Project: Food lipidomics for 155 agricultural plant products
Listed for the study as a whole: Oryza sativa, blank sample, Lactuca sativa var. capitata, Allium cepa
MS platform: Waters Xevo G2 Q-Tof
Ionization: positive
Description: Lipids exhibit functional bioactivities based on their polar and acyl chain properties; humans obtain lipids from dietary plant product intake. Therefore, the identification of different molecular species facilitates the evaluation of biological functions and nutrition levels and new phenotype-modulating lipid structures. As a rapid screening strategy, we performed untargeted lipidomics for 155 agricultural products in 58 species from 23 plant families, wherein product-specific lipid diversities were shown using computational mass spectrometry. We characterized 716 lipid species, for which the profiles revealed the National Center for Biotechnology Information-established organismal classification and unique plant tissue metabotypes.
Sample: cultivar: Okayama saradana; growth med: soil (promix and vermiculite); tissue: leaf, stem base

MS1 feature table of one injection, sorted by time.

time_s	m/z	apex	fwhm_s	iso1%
546	661.6661	1.2e3	3	-
546	125.1051	4.0e2	7	-
546	697.4667	3.1e2	2	-
546	994.8561	6.5e2	3	-
546	188.9633	4.8e2	3	-
547	872.5598	6.5e2	2	-
547	648.6652	3.6e2	3	-
547	392.2833	3.4e2	4	-
547	758.5476	6.9e2	2	-
547	688.4907	3.9e2	2	-
547	149.9306	7.1e2	4	-
547	894.5388	7.1e2	1	-
547	995.8732	6.8e2	2	-
547	928.8302	1.4e3	5	70
547	188.9585	8.7e2	4	-
547	241.2058	4.3e2	1	-
547	780.5727	4.0e2	3	-
547	782.5597	3.7e2	2	-
548	707.6500	4.2e2	1	-
548	969.8632	3.8e2	2	-
548	149.9347	7.8e2	4	-
548	993.8635	7.7e2	3	-
548	170.1344	6.6e2	2	-
548	902.8222	4.3e2	2	-
548	207.1604	2.9e2	1	-
548	955.8488	1.1e3	4	-
548	893.5275	4.7e2	2	-
548	759.5765	3.2e2	3	-
549	872.5690	1.3e3	10	-
549	714.4957	9.8e2	2	-
549	869.8114	7.6e2	4	-
549	1068.7099	4.6e2	2	-
549	956.8752	4.1e2	3	-
549	760.5830	3.7e2	2	-
549	871.7900	4.6e2	3	-
549	1351.3908	3.9e2	2	-
549	714.5092	1.0e3	7	-
549	833.7286	5.3e2	2	-
549	392.2863	4.4e2	8	-
549	870.8215	7.1e2	5	-
549	712.4805	5.8e2	6	-
549	782.5518	4.5e2	2	-
549	279.1626	3.4e2	2	-
549	716.5056	3.3e2	2	-
550	1069.7468	5.3e2	2	-
550	1033.8928	5.0e2	2	-
550	780.5542	4.1e2	4	-
550	1350.3870	3.5e2	2	-
550	1067.7171	3.3e2	6	-
550	190.9585	7.7e2	15	-
550	1020.8723	5.4e2	2	-
550	956.8526	4.7e2	4	-
550	207.1552	3.0e2	2	-
550	1019.8837	9.6e2	2	-
550	830.6885	5.8e2	1	-
550	1352.3716	6.1e2	5	-
550	758.5604	6.0e2	5	-
550	879.0581	3.9e2	4	-
550	1070.7462	3.6e2	4	-
550	167.0346	3.4e2	12	-
550	1067.7517	3.4e2	2	93
550	1048.8860	3.4e2	2	-
551	872.6030	1.0e3	2	-
551	782.5738	5.9e2	14	-
551	537.4367	8.1e2	5	-
551	680.6386	4.7e2	2	-
551	842.7746	3.6e2	2	-
551	688.4937	3.5e2	2	-
551	1006.8446	5.3e2	3	-
551	147.9324	1.0e3	13	-
551	1019.9127	6.2e2	4	-
551	383.3679	5.3e2	2	-
551	171.1494	4.0e2	5	-
551	691.5190	3.9e2	7	-
551	1068.7280	3.8e2	2	99
551	575.4992	3.3e2	4	32
552	1019.8938	1.3e3	5	-
552	1021.9028	1.1e3	6	-
552	784.5525	8.2e2	2	-
552	716.5202	7.3e2	3	-
552	1108.9560	5.7e2	5	-
552	741.7394	4.9e2	2	-
552	879.0682	3.7e2	5	-
552	740.7142	3.4e2	4	-
552	829.7656	1.3e3	5	-
552	680.6306	5.9e2	6	-
552	1036.8652	5.7e2	2	-
552	849.7563	5.0e2	8	-
552	690.5257	4.2e2	3	-
552	537.4534	4.1e2	3	-
553	713.4931	4.1e2	7	-
553	852.7862	3.6e2	2	-
553	1109.9482	3.5e2	4	-
554	1083.7238	1.0e3	8	-
554	748.6053	8.8e2	7	-
554	998.8033	5.3e2	8	-
554	118.0857	3.5e2	8	-
554	1013.7699	3.6e2	2	-
554	111.0947	3.3e2	10	-
555	383.3623	8.8e2	3	-
555	1081.7097	7.3e2	7	-
555	1050.9048	4.8e2	7	-
555	695.4662	4.0e2	6	-
555	1250.0785	3.5e2	4	-
555	852.8113	3.3e2	4	-
556	997.7993	7.8e2	5	-
556	1023.8966	4.4e2	9	-
556	873.5945	4.3e2	7	-
556	681.6399	3.3e2	9	-
556	1062.8664	3.2e2	6	-
557	954.8710	1.1e3	5	-
557	169.1297	9.4e2	2	-
557	833.7358	7.4e2	3	-
557	878.8262	5.7e2	4	-
557	279.1580	5.4e2	9	-
557	890.5468	3.2e2	10	-
557	692.6325	1.1e3	7	45
557	170.1294	8.5e2	14	-
557	1081.7224	7.8e2	3	83
557	729.7398	5.4e2	3	-
557	728.7276	4.9e2	5	-
557	785.5656	4.3e2	4	-
558	829.7232	1.3e3	5	-
558	996.8500	5.2e2	4	-
558	392.2796	3.0e2	6	-
558	610.6432	3.6e2	7	-
559	432.3558	7.8e2	3	-
559	779.7724	7.6e2	2	-
559	1084.6929	5.4e2	5	-
559	621.6494	5.2e2	5	-
559	1051.9422	4.6e2	5	-
559	1036.9008	4.0e2	3	-
559	993.7075	3.8e2	5	-
560	712.4890	7.3e2	5	-
560	778.7627	9.2e2	5	-
560	778.7254	5.3e2	4	-
560	695.4781	3.8e2	4	-
560	677.6199	3.6e2	8	-
560	636.6591	3.3e2	5	-
560	833.6961	3.1e2	2	-
561	125.1075	6.7e2	2	-
561	683.6657	3.4e2	3	-
561	906.8136	3.3e2	4	-
561	229.1933	3.1e2	5	-
562	546.5157	8.8e2	1	-
562	995.8722	7.6e2	2	-
562	149.9302	7.0e2	4	-
562	714.5140	6.8e2	2	-
562	688.4802	5.3e2	9	-
562	129.1048	3.0e2	5	-
562	880.7996	1.1e3	5	-
562	893.5465	6.6e2	5	-
562	829.6964	6.5e2	2	-
562	715.5112	5.4e2	10	-
562	395.3702	4.2e2	2	-
562	689.4928	4.0e2	3	-
562	882.8022	3.8e2	4	-
562	203.1813	3.5e2	3	-
562	968.8592	3.3e2	4	-
562	673.4871	3.1e2	5	-
562	690.5050	1.4e3	17	-
562	716.5168	7.3e2	4	-
562	1359.2532	6.4e2	1	-
562	169.1379	5.0e2	6	-
562	723.6782	5.0e2	7	-
563	880.8160	1.5e3	5	-
563	682.6503	1.3e3	6	-
563	691.5172	5.9e2	2	-
563	881.8329	4.6e2	2	-
563	547.5181	3.9e2	2	-
563	921.8150	3.6e2	3	-
563	909.6362	3.3e2	1	-
563	1361.2684	3.1e2	2	-
563	881.7944	6.2e2	2	-
563	724.6756	5.7e2	2	-
563	1347.2641	1.0e3	5	-
563	149.0251	8.7e2	6	-
563	1349.2717	5.9e2	5	30
563	736.6811	4.7e2	1	-
563	1330.2012	4.3e2	1	-
563	823.7249	4.2e2	4	65
563	139.1187	4.0e2	2	-
563	713.4988	3.8e2	4	-
563	735.6784	3.1e2	4	-
563	994.8339	1.2e3	2	-
563	696.6580	9.8e2	6	-
563	860.8030	6.3e2	3	-
563	758.5539	5.4e2	4	-
563	139.1242	4.0e2	2	-
563	906.8336	3.5e2	3	-
563	111.0910	3.3e2	3	-
563	780.5501	3.3e2	3	-
564	691.4915	5.1e2	5	-
564	1332.2493	4.9e2	3	-
564	1360.3060	3.9e2	4	-
564	395.3579	3.4e2	1	-
564	241.1997	3.4e2	2	-
564	118.0869	6.9e2	2	-
564	909.6507	5.1e2	3	-
564	183.1472	3.8e2	2	-
564	784.5787	3.3e2	2	-
564	816.7630	3.6e2	2	-
564	846.8092	3.5e2	2	-
565	859.7996	8.8e2	2	-
565	147.9326	8.6e2	20	-
565	873.5716	7.8e2	1	-
565	683.6461	7.1e2	5	-
565	167.0315	6.9e2	2	-
565	563.5357	4.5e2	1	-
565	737.7065	4.3e2	1	-
565	171.1466	3.7e2	3	-
565	783.5358	3.0e2	2	-
565	712.4928	8.5e2	3	-
565	1360.2632	8.4e2	2	54
565	546.5172	8.2e2	2	-
565	1359.2790	7.6e2	4	-
565	724.6878	4.2e2	2	-
565	1332.2184	3.6e2	3	-
565	562.5352	6.6e2	3	-
565	894.5333	4.6e2	1	-
565	575.5073	4.6e2	3	-
565	711.4589	6.4e2	2	-
565	736.6898	5.8e2	2	-
566	904.8359	7.1e2	4	-
566	880.8309	6.1e2	3	-
566	992.9356	3.7e2	3	-
566	922.8574	3.1e2	1	-
566	844.7948	2.9e2	3	-
566	536.4343	1.2e3	7	-
566	411.3892	4.2e2	3	-
566	991.9463	1.5e3	2	-
566	546.5116	6.7e2	1	-
566	149.0214	4.8e2	2	-
566	692.5085	3.0e2	3	-
566	716.5167	6.2e2	4	-
566	990.9113	5.9e2	3	-
567	905.8637	3.6e2	2	-
567	710.4842	3.5e2	2	-
567	691.5195	5.4e2	2	-
567	1007.9061	4.5e2	2	-
567	710.4648	3.0e2	2	-
567	992.8586	1.1e3	3	-
567	712.4989	6.7e2	6	-
567	872.5905	9.2e2	1	58
567	990.9535	6.0e2	2	-
567	715.5135	5.3e2	3	65
567	894.5453	4.7e2	2	-
567	980.8677	4.4e2	3	-
567	736.7061	3.6e2	2	-
568	188.9629	7.3e2	4	-
568	995.8595	5.3e2	1	-
568	183.1487	3.2e2	3	-
568	930.8547	6.4e2	3	-
568	562.5259	5.2e2	1	-
568	392.2675	2.9e2	2	-
568	645.6620	6.6e2	2	-
568	695.4622	6.5e2	1	-
568	993.8299	6.4e2	3	-
568	905.8223	3.6e2	1	-
568	1007.8951	1.2e3	2	-
568	990.9352	9.5e2	6	-
568	1006.8904	7.5e2	6	-
568	645.6521	5.1e2	3	-
568	893.5312	3.7e2	1	-
568	425.8008	3.6e2	6	-
568	850.6023	3.5e2	2	-
569	536.4379	1.1e3	2	43
569	758.5644	5.9e2	4	-
569	794.7699	3.5e2	1	-
569	714.5057	1.3e3	3	-
569	712.4744	3.8e2	2	-
569	279.1571	3.2e2	2	-
569	149.9319	8.4e2	11	-
569	695.6366	8.0e2	2	-
569	782.5646	5.2e2	3	-
569	872.8320	3.4e2	2	-
570	784.5453	5.2e2	4	-
570	111.0922	4.5e2	3	-
570	957.8747	5.3e2	4	-
570	873.5774	5.2e2	2	-
570	991.9345	4.8e2	2	-
570	956.8666	4.8e2	6	-
570	188.9594	6.6e2	5	-
570	139.1219	6.4e2	2	-
570	170.1306	8.7e2	5	-
570	169.1344	5.3e2	3	-
570	715.5016	4.8e2	3	-
570	932.8488	4.4e2	2	-
571	893.5572	3.7e2	2	-
571	909.8221	2.9e2	1	-
571	832.7919	6.3e2	3	44
571	846.7977	5.8e2	2	-
571	392.2922	3.0e2	2	-
571	780.5637	3.0e2	1	-
571	871.8087	3.9e2	3	-
571	128.1085	3.2e2	3	-
571	907.6505	8.1e2	2	-
571	756.5434	5.0e2	2	-
572	562.5395	8.4e2	3	-
572	910.6514	6.6e2	6	-
572	716.5126	5.6e2	3	-
572	750.7898	5.5e2	3	-
572	780.5469	4.1e2	3	-
572	575.4965	3.9e2	3	-
572	673.4686	3.6e2	2	-
572	338.3445	3.4e2	4	-
572	188.9571	9.2e2	5	-
572	907.5165	5.6e2	3	-
572	846.8121	4.8e2	5	-
572	392.2801	4.5e2	2	-
572	715.5215	4.4e2	2	-
572	695.4648	4.2e2	6	-
572	758.5823	4.7e2	2	70
572	749.7797	3.7e2	3	-
572	824.7190	3.4e2	3	-
572	909.6457	1.3e3	5	-
572	177.1670	5.0e2	2	-
573	562.5288	6.0e2	2	-
573	758.5669	4.4e2	5	-
573	1426.3618	4.0e2	1	-
573	155.1169	3.2e2	3	-
573	872.5795	1.3e3	5	-
573	712.4921	8.6e2	4	-
573	861.8253	7.8e2	3	35
573	149.0223	6.9e2	3	-
573	832.8100	6.5e2	3	-
573	844.7926	4.8e2	3	-
573	847.7977	3.8e2	2	-
573	888.8295	3.8e2	1	-
573	536.4391	1.3e3	6	-
573	410.3856	3.7e2	1	-
573	892.5155	3.6e2	2	-
574	930.8469	3.7e2	2	-
574	907.6554	7.9e2	2	-
574	167.0343	5.9e2	1	-
574	688.4885	3.4e2	3	-
574	956.8619	8.5e2	1	-
574	784.5637	4.9e2	3	-
574	575.5072	4.4e2	5	-
574	820.7967	3.3e2	3	-
574	1424.3994	3.3e2	1	-
574	129.1018	5.5e2	2	-
574	445.3665	5.4e2	2	-
575	894.5469	4.7e2	2	-
575	958.8680	3.9e2	2	-
575	780.5670	4.2e2	2	-
575	713.4907	4.1e2	5	-
575	844.7836	3.3e2	2	-
575	188.9605	8.6e2	8	-
575	190.9603	6.9e2	4	-
575	859.7835	6.4e2	2	-
575	910.6355	4.2e2	2	-
575	207.1596	4.0e2	4	-
575	429.3719	3.9e2	3	-
576	1023.9229	5.0e2	2	-
576	118.0871	4.8e2	6	-
576	998.9099	4.3e2	3	-
576	427.3790	3.7e2	3	-
576	784.5873	3.0e2	3	-
576	392.2780	5.1e2	3	-
576	716.5061	3.8e2	2	-
576	1023.8931	2.9e2	4	79
576	170.1295	1.2e3	11	-
576	893.5517	6.4e2	5	-
576	691.5062	4.3e2	3	-
577	782.5627	4.6e2	4	-
577	907.5360	4.0e2	3	-
577	410.3777	3.5e2	2	-
577	1062.9222	3.7e2	3	-
577	714.5049	1.0e3	10	36
577	818.7855	6.6e2	2	41
577	712.4889	6.4e2	3	-
577	409.3865	5.1e2	12	-
578	690.4879	6.9e2	3	-
578	207.1639	4.5e2	2	-
578	782.5773	4.3e2	2	-
578	392.2861	4.0e2	3	-
578	898.8755	3.7e2	2	-
578	1025.9286	3.4e2	3	-
578	169.1340	6.3e2	4	-
578	758.5756	5.4e2	7	-
578	1047.9162	3.8e2	7	-
578	129.1030	5.3e2	2	-
578	1008.8800	4.6e2	2	-
578	729.9671	5.2e2	4	-
579	858.8286	1.1e3	2	-
579	1007.9077	1.1e3	4	43
579	749.6127	3.6e2	2	-
579	908.8473	5.5e2	7	-
579	688.7128	4.9e2	1	-
579	279.1550	4.5e2	3	-
579	575.5117	3.9e2	3	-
579	1096.9101	3.2e2	2	-
579	730.9595	3.2e2	2	-
579	747.5818	3.1e2	2	-
579	1063.9386	8.8e2	2	-
579	1111.7408	3.0e2	3	-
580	391.2834	1.5e3	10	-
580	147.9335	7.7e2	5	-
580	553.4388	3.7e2	1	-
